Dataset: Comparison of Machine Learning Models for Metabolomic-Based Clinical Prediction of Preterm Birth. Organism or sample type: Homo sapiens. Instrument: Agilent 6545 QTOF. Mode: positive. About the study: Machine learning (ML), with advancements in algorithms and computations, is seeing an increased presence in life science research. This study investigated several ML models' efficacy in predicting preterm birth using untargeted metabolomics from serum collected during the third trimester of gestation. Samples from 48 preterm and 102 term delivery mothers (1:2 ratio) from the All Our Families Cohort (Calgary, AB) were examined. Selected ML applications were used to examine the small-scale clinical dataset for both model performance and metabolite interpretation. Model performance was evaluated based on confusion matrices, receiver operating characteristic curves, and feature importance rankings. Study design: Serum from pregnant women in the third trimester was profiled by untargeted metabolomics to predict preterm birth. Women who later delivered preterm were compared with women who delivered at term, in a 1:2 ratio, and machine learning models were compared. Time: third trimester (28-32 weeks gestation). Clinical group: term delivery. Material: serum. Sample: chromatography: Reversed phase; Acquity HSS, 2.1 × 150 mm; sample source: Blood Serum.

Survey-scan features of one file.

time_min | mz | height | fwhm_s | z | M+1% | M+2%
0.75 | 110.008 | 2.2e4 | 3 | 1 | 11 | 10
0.75 | 151.035 | 6.0e3 | 4 | 1 | 15 | 13
0.76 | 147.113 | 8.5e3 | 2 | 1 | 6 | -
0.76 | 168.077 | 6.0e3 | 2 | - | - | -
0.77 | 140.068 | 5.4e3 | 3 | - | - | -
0.80 | 175.119 | 8.0e3 | 4 | 1 | 7 | -
0.81 | 90.976 | 1.9e4 | 4 | - | - | -
0.81 | 219.083 | 8.8e3 | 3 | 1 | 7 | -
0.81 | 197.101 | 5.9e3 | 2 | 1 | 7 | -
0.81 | 191.077 | 7.3e3 | 3 | 1 | 7 | -
0.82 | 158.964 | 2.0e4 | 4 | 1 | 2 | -
0.82 | 838.836 | 7.1e3 | 2 | 1 | 9 | -
0.83 | 226.952 | 1.7e5 | 4 | 1 | 2 | 1
0.83 | 430.913 | 3.0e4 | 3 | 1 | 3 | 1
0.83 | 362.926 | 2.5e4 | 3 | 1 | 3 | -
0.83 | 498.900 | 1.7e4 | 3 | 1 | 4 | -
0.83 | 566.887 | 1.4e4 | 2 | 1 | 5 | -
0.83 | 702.862 | 1.3e4 | 2 | 1 | 5 | -
0.83 | 634.875 | 1.2e4 | 2 | 1 | 6 | -
0.83 | 294.938 | 1.0e4 | 3 | 1 | 3 | -
0.83 | 770.849 | 9.5e3 | 2 | 1 | 7 | -
0.83 | 280.092 | 3.8e5 | 4 | 1 | 6 | 1
0.83 | 537.194 | 7.2e4 | 1 | 1 | 11 | -
0.83 | 296.065 | 1.3e4 | 4 | 1 | 7 | 5
0.83 | 416.066 | 8.4e3 | 3 | 1 | 7 | -
0.84 | 348.079 | 6.7e4 | 3 | 1 | 5 | 1
0.84 | 605.181 | 6.4e3 | 3 | - | - | -
0.85 | 216.923 | 1.9e4 | 2 | - | - | -
0.90 | 104.107 | 2.7e5 | 8 | - | - | -
0.91 | 151.144 | 4.6e4 | 2 | 1 | 5 | -
0.91 | 193.155 | 8.3e3 | 2 | 1 | 9 | -
0.91 | 105.111 | 9.2e3 | 8 | 1 | 6 | -
0.92 | 136.048 | 1.3e4 | 8 | 1 | 4 | 8
0.94 | 115.036 | 4.0e4 | 5 | 1 | 2 | -
0.94 | 219.170 | 2.8e4 | 4 | 1 | 7 | -
0.94 | 203.053 | 2.7e4 | 12 | - | - | -
0.94 | 166.084 | 4.4e4 | 8 | 1 | 5 | -
0.95 | 118.123 | 2.4e5 | 8 | 1 | 4 | -
0.95 | 113.108 | 7.9e3 | 3 | - | - | -
0.96 | 134.118 | 8.3e4 | 4 | 1 | 4 | -
0.96 | 192.160 | 1.5e5 | 5 | 1 | 7 | 1
0.96 | 160.133 | 2.7e4 | 6 | 1 | 6 | -
0.96 | 202.180 | 2.0e4 | 4 | 1 | 11 | -
0.96 | 338.050 | 7.0e3 | 8 | - | - | -
0.97 | 146.118 | 6.0e3 | 10 | - | - | -
0.99 | 229.154 | 2.2e4 | 6 | 1 | 9 | -
0.99 | 281.095 | 1.0e4 | 6 | 1 | 17 | -
0.99 | 162.113 | 2.1e5 | 7 | 1 | 4 | -
1.00 | 114.066 | 7.3e4 | 10 | 1 | 3 | -
1.00 | 140.068 | 1.5e4 | 10 | - | - | -
1.00 | 258.110 | 1.8e5 | 8 | 1 | 5 | -
1.01 | 144.102 | 1.8e5 | 9 | 1 | 5 | -
1.01 | 118.086 | 6.6e4 | 10 | 1 | 4 | -
1.01 | 148.097 | 8.7e3 | 10 | 1 | 7 | -
1.02 | 130.050 | 5.9e3 | 10 | - | - | -
1.03 | 130.086 | 7.1e3 | 8 | 1 | 7 | -
1.03 | 199.111 | 5.2e3 | 8 | - | - | -
1.04 | 189.073 | 4.4e4 | 8 | 1 | 4 | 1
1.04 | 132.077 | 2.9e4 | 10 | - | - | -
1.04 | 215.070 | 1.1e4 | 7 | 1 | 5 | -
1.04 | 186.087 | 6.4e3 | 7 | - | - | -
1.05 | 233.063 | 1.0e4 | 13 | - | - | -
1.07 | 132.102 | 1.3e4 | 9 | - | - | -
1.07 | 116.071 | 2.6e4 | 10 | 1 | 5 | -
1.11 | 229.068 | 5.5e3 | 8 | 1 | 11 | -
1.15 | 259.025 | 5.9e3 | 9 | 1 | 7 | 31
1.19 | 112.028 | 4.4e4 | 7 | - | - | -
1.23 | 177.007 | 9.2e3 | 5 | 1 | 4 | -
1.23 | 191.053 | 8.5e3 | 4 | 1 | 5 | -
1.25 | 189.073 | 7.7e4 | 3 | 1 | 4 | 1
1.26 | 118.086 | 3.0e5 | 4 | 1 | 4 | -
1.26 | 192.159 | 1.3e5 | 3 | 1 | 6 | -
1.26 | 72.081 | 3.0e4 | 4 | 1 | 3 | -
1.26 | 186.087 | 1.7e4 | 3 | 1 | 6 | -
1.26 | 144.102 | 7.9e3 | 3 | 1 | 6 | -
1.26 | 160.133 | 7.5e3 | 3 | 1 | 8 | -
1.27 | 182.081 | 1.7e5 | 3 | 1 | 6 | -
1.27 | 169.035 | 9.4e4 | 3 | 1 | 4 | 1
1.27 | 150.058 | 9.3e4 | 3 | 1 | 4 | 3
1.27 | 134.118 | 9.2e4 | 3 | 1 | 4 | -
1.27 | 202.180 | 4.0e4 | 3 | 1 | 9 | -
1.27 | 130.086 | 3.9e4 | 3 | 1 | 4 | -
1.27 | 136.075 | 3.5e4 | 3 | 1 | 6 | -
1.27 | 130.050 | 2.9e4 | 3 | 1 | 4 | -
1.27 | 280.138 | 2.3e4 | 3 | 1 | 8 | 2
1.27 | 215.016 | 2.3e4 | 3 | 1 | 5 | -
1.27 | 165.054 | 2.2e4 | 3 | 1 | 7 | -
1.27 | 173.091 | 2.0e4 | 4 | 1 | 6 | -
1.27 | 133.031 | 1.8e4 | 3 | 1 | 4 | 4
1.27 | 137.045 | 1.6e4 | 3 | - | - | -
1.27 | 220.117 | 1.5e4 | 3 | 1 | 8 | -
1.27 | 123.044 | 1.0e4 | 3 | 1 | 7 | -
1.27 | 262.128 | 9.5e3 | 3 | 1 | 11 | -
1.27 | 158.153 | 6.6e3 | 4 | 1 | 10 | -
1.27 | 113.107 | 6.6e3 | 3 | 1 | 7 | -
1.27 | 199.114 | 6.5e3 | 3 | - | - | -
1.27 | 213.122 | 5.8e3 | 4 | - | - | -
1.27 | 198.073 | 5.7e3 | 5 | 1 | 8 | -
1.27 | 208.154 | 5.3e3 | 3 | 1 | 9 | -
1.27 | 121.051 | 2.9e5 | 4 | 1 | 4 | -
1.27 | 229.154 | 1.8e4 | 5 | 1 | 8 | -
1.27 | 119.048 | 5.3e3 | 3 | 1 | 8 | -
1.28 | 129.052 | 4.7e4 | 7 | - | - | -
1.28 | 291.104 | 2.7e4 | 4 | 1 | 8 | 2
1.28 | 294.154 | 5.6e3 | 5 | 1 | 15 | -
1.31 | 187.057 | 8.6e3 | 8 | 1 | 7 | -
1.35 | 159.063 | 6.0e3 | 6 | - | - | -
1.37 | 156.138 | 6.0e3 | 9 | - | - | -
1.39 | 86.096 | 5.4e4 | 7 | 1 | 7 | -
1.40 | 132.102 | 4.3e5 | 8 | 1 | 5 | -
1.41 | 200.089 | 6.5e3 | 8 | 1 | 8 | -
1.43 | 112.028 | 1.5e4 | 16 | - | - | -
1.43 | 177.007 | 8.5e3 | 54 | - | - | -
1.44 | 171.063 | 8.6e3 | 16 | - | - | -
1.46 | 158.963 | 5.0e3 | 14 | - | - | -
1.48 | 157.047 | 9.4e3 | 5 | 1 | 6 | -
1.52 | 215.052 | 6.8e3 | 5 | - | - | -
1.52 | 154.047 | 6.0e3 | 6 | 1 | 6 | -
1.54 | 294.154 | 8.9e3 | 9 | 1 | 11 | -
1.55 | 291.069 | 8.4e3 | 5 | 1 | 10 | -
1.57 | 86.097 | 1.1e5 | 6 | 1 | 6 | -
1.57 | 132.102 | 1.0e6 | 7 | 1 | 6 | -
1.63 | 320.157 | 9.6e3 | 5 | 1 | 12 | -
1.64 | 203.008 | 2.7e4 | 5 | 1 | 4 | -
1.64 | 199.058 | 8.5e3 | 8 | - | - | -
1.65 | 175.048 | 1.5e4 | 6 | 1 | 7 | -
1.66 | 229.154 | 8.2e3 | 7 | - | - | -
1.72 | 116.070 | 1.0e4 | 6 | 1 | 6 | -
1.74 | 172.097 | 3.4e4 | 4 | - | - | -
1.75 | 228.084 | 1.0e4 | 5 | 1 | 7 | -
1.75 | 168.063 | 5.6e3 | 6 | - | - | -
1.75 | 289.089 | 1.1e4 | 4 | 1 | 7 | -
1.76 | 215.053 | 3.3e4 | 5 | 1 | 7 | -
1.76 | 213.073 | 5.7e3 | 6 | 1 | 10 | -
1.78 | 157.083 | 1.0e4 | 5 | 1 | 6 | -
1.78 | 149.019 | 3.2e4 | 5 | 1 | 3 | -
1.78 | 154.047 | 8.0e3 | 6 | 1 | 7 | -
1.78 | 124.991 | 6.0e3 | 5 | - | - | -
1.79 | 189.008 | 5.7e3 | 6 | 1 | 8 | -
1.79 | 155.068 | 7.0e3 | 6 | 1 | 7 | -
1.85 | 235.048 | 1.3e4 | 7 | - | - | -
1.85 | 173.079 | 9.1e5 | 7 | 1 | 6 | 1
1.86 | 95.026 | 6.5e3 | 6 | - | - | -
1.86 | 151.096 | 5.3e3 | 6 | - | - | -
1.91 | 187.057 | 1.0e4 | 6 | 1 | 6 | -
1.92 | 118.086 | 1.5e4 | 10 | - | - | -
1.97 | 147.003 | 5.5e3 | 8 | - | - | -
1.97 | 167.031 | 1.4e4 | 7 | - | - | -
1.98 | 169.048 | 9.2e4 | 6 | 1 | 4 | -
1.98 | 140.068 | 6.7e4 | 9 | 1 | 4 | -
1.98 | 191.029 | 1.6e4 | 6 | 1 | 4 | -
1.99 | 185.079 | 1.1e4 | 7 | 1 | 6 | -
2.00 | 289.089 | 3.0e4 | 5 | 1 | 7 | 2
2.07 | 100.112 | 2.8e4 | 5 | 1 | 5 | -
2.10 | 199.058 | 6.0e3 | 9 | 1 | 9 | -
2.19 | 231.084 | 6.8e3 | 8 | - | - | -
2.21 | 189.102 | 3.3e4 | 8 | 1 | 9 | -
2.22 | 161.019 | 3.0e4 | 6 | 1 | 4 | -
2.23 | 155.001 | 6.8e3 | 7 | - | - | -
2.28 | 171.063 | 7.5e3 | 11 | - | - | -
2.32 | 143.067 | 5.2e3 | 6 | - | - | -
2.32 | 213.073 | 1.0e4 | 9 | 1 | 9 | -
2.37 | 186.113 | 1.9e5 | 5 | 1 | 6 | -
2.45 | 194.079 | 3.8e4 | 17 | - | - | -
2.45 | 157.083 | 8.6e3 | 6 | 1 | 7 | -
2.47 | 234.133 | 7.6e3 | 9 | 1 | 10 | -
2.47 | 138.091 | 1.7e4 | 7 | 1 | 6 | -
2.47 | 168.063 | 1.1e4 | 7 | 1 | 7 | -
2.51 | 305.146 | 7.9e3 | 27 | - | - | -
2.54 | 323.156 | 6.5e3 | 6 | 1 | 13 | -
2.54 | 185.078 | 5.5e3 | 11 | 1 | 7 | -
2.55 | 166.087 | 9.4e5 | 7 | 1 | 9 | -
2.55 | 120.081 | 5.4e5 | 7 | 1 | 6 | -
2.55 | 103.054 | 4.6e4 | 6 | 1 | 6 | -
2.63 | 227.089 | 1.2e4 | 18 | 1 | 8 | -
2.65 | 100.076 | 6.9e4 | 6 | 1 | 3 | -
2.65 | 122.058 | 3.7e4 | 6 | 1 | 4 | -
2.65 | 199.058 | 5.6e3 | 9 | - | - | -
2.66 | 203.053 | 5.7e3 | 7 | - | - | -
2.68 | 198.074 | 7.0e3 | 10 | - | - | -
2.68 | 213.073 | 8.1e4 | 9 | 1 | 5 | -
2.69 | 155.087 | 5.5e3 | 8 | - | - | -
2.70 | 132.102 | 2.3e4 | 7 | - | - | -
2.71 | 154.084 | 1.4e5 | 7 | - | - | -
2.72 | 125.071 | 5.6e3 | 5 | 1 | 7 | -
2.78 | 183.063 | 6.1e4 | 5 | 1 | 5 | -
2.81 | 168.063 | 6.4e3 | 5 | 1 | 8 | -
2.84 | 202.143 | 5.2e3 | 5 | 1 | 11 | -
2.95 | 157.084 | 1.2e5 | 4 | 1 | 4 | -
2.96 | 217.105 | 1.4e6 | 5 | 1 | 9 | 1
2.96 | 195.122 | 2.3e4 | 4 | 1 | 6 | -
2.96 | 279.074 | 6.5e3 | 4 | 1 | 9 | -
2.96 | 117.039 | 6.4e3 | 4 | - | - | -
2.97 | 239.139 | 2.1e4 | 9 | 1 | 9 | -
3.01 | 185.042 | 1.2e4 | 4 | 1 | 6 | -
3.01 | 171.063 | 7.6e3 | 6 | - | - | -
3.02 | 187.094 | 5.3e4 | 4 | 1 | 5 | 1
3.08 | 181.072 | 2.2e4 | 3 | 1 | 11 | 10
3.08 | 171.099 | 1.5e4 | 3 | 1 | 6 | -
3.08 | 185.079 | 1.0e4 | 4 | 1 | 7 | -
